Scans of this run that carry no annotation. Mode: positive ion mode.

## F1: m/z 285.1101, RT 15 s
# S above 30% of base peak
194.0707
# M 10-30%
133.0410 142.0471 148.0469 163.0520 185.0657 195.0704 205.0567 223.0654
# W below 10%
111.0290 112.0353 115.0313 119.0188 124.0359 126.0347 130.0370 139.0412 140.0496 143.0194 149.0485 154.0474 157.0345 175.0460 176.0587 224.0667 225.0629 241.0767 265.0764

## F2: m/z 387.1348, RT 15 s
# S above 30% of base peak
205.0679
# M 10-30%
202.0599 223.0662 387.1352
# W below 10%
157.0346 175.0448 203.0534 206.0704 241.0753 265.0773 279.0918

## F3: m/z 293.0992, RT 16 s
# S above 30% of base peak
129.0307 156.0359 202.0592
# M 10-30%
111.0199 120.0248 138.0313 147.0302 150.0373 171.0432 193.0550 239.0457
# W below 10%
98.9752 107.0179 119.0166 126.0251 132.0251 141.0301 148.0390 154.0428 157.0388 158.9934 162.0345 163.0369 165.0430 184.0493 191.0269 201.0508 221.0332

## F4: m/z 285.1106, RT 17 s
# S above 30% of base peak
194.0709 223.0668
# M 10-30%
124.0375 133.0419 139.0419 142.0469 148.0479 163.0519 185.0652 195.0706
# W below 10%
111.0289 119.0194 126.0342 130.0417 139.0248 140.0468 143.0186 145.0386 149.0482 154.0458 155.0533 157.0369 157.0510 161.0269 175.0450 205.0549 224.0702 241.0758

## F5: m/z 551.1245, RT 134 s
# S above 30% of base peak
163.0385
# M 10-30%
164.0405 411.0598 429.0708
# W below 10%
135.0439 145.0276 195.0894 213.0122 249.0284 255.0205 273.0276 317.0555 359.0687 369.0515 374.0753 387.0555 393.0490 405.0685 412.0675 430.0741

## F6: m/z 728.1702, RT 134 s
# S above 30% of base peak
163.0387 377.0843
# M 10-30%
378.0880
# W below 10%
164.0423 355.1030 374.0757

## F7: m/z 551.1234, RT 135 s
# S above 30% of base peak
163.0384
# M 10-30%
164.0432 411.0578 429.0694
# W below 10%
135.0403 145.0267 213.0082 231.0157 237.0079 273.0305 361.0477 374.0704 377.0840 387.0522 393.0493 405.0702 412.0539 423.0840

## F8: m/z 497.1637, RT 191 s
# S above 30% of base peak
497.1623
# M 10-30%
317.0851
# W below 10%
203.0676

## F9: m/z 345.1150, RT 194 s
# S above 30% of base peak
345.1157
# M 10-30%
259.1118 293.0901 301.1261 343.1298
# W below 10%
167.0692 191.0802 200.0548 213.0657 271.0416 294.1002

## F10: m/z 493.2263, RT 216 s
# S above 30% of base peak
493.2250
# W below 10%
331.1755

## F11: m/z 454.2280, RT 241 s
# S above 30% of base peak
127.0381 133.0992 273.1461 295.1869

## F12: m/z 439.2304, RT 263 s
# S above 30% of base peak
439.2297
# W below 10%
367.1721

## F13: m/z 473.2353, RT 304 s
# S above 30% of base peak
473.2360
# M 10-30%
471.3027
# W below 10%
324.2169 371.2132 372.2170

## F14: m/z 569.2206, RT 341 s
# S above 30% of base peak
525.2334 569.2198
# M 10-30%
185.0417 389.1057 433.0978 483.2266
# W below 10%
327.1125 329.0828 347.0914 371.0907 387.0902 388.1006 425.1756 431.0826 463.2062 507.2209 526.2258 527.2356

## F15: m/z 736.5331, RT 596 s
# S above 30% of base peak
736.5341
# W below 10%
148.9998 203.0530 613.5194

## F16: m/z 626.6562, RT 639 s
# S above 30% of base peak
623.0320 624.0348
# M 10-30%
541.0132
# W below 10%
190.9000 269.9356 331.9524 393.9661 416.9775 456.9893 477.9928 478.9900 540.0076 542.0120 622.0289 625.0436

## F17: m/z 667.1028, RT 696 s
# S above 30% of base peak
667.1067
# M 10-30%
651.7715 665.4432
# W below 10%
158.9662 226.9507 622.0260 623.0466

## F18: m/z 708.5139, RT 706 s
# S above 30% of base peak
495.2676 551.3306 552.3322 607.3907 608.3978 663.4550 664.4582
# M 10-30%
496.2676
# W below 10%
439.2033 497.2726 553.3406 609.3956 665.4598

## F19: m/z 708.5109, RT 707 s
# S above 30% of base peak
495.2664 551.3291 552.3339 607.3928 608.3930 663.4550 664.4579
# M 10-30%
439.2048 496.2711 609.3946 665.4647
# W below 10%
440.2038 497.2656 553.3349 607.2953 663.3723 686.4525 686.7842 705.4683 708.5197

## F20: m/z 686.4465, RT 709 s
# S above 30% of base peak
686.4479
# W below 10%
64.9780 90.9760 216.9238

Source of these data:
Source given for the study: food metagenome
Acquired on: maXis
Material: asian pear, vons
Method: dilution 1x
Project: GFOP - subsets - Qemistree
